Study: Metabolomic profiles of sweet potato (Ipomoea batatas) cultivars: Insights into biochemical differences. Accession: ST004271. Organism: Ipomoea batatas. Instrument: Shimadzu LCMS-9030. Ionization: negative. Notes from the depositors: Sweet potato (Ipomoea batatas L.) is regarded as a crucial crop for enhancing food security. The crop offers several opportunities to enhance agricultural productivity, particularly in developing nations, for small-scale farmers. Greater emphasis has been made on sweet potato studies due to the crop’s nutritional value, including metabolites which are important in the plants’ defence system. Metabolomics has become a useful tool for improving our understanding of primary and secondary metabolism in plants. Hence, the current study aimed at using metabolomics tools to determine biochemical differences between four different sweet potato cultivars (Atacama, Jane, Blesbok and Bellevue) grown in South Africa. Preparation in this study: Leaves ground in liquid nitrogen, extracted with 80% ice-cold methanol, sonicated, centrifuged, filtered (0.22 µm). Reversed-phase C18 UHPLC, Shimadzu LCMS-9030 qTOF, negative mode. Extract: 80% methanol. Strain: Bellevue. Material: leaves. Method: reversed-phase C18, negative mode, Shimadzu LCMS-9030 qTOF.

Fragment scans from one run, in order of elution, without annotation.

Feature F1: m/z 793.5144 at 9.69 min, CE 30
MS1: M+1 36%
[793.5163,999]

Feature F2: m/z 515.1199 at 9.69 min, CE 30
[173.0462,999]

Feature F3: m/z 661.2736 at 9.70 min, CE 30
[152.9970,972] [171.0070,999] [433.2357,381] [598.9545,272]

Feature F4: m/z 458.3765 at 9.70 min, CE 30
[385.3145,223] [386.3184,999] [458.3756,233]

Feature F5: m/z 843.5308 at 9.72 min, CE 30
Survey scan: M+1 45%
[843.5314,999]

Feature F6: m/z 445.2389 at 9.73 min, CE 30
[277.2180,999]

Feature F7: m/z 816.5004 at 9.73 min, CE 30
[166.6637,33] [178.3029,39] [243.7381,32] [806.2679,40] [816.5029,999]

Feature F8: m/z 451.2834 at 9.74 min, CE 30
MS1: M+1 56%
[283.2657,999]

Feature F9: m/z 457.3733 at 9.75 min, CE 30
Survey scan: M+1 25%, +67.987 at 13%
[313.2579,144] [385.3157,999] [457.3719,392]

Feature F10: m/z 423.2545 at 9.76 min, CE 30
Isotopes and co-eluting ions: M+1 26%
[255.2317,999]

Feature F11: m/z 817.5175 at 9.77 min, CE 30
[817.5099,999]

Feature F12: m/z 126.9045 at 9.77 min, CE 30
[126.9040,999]
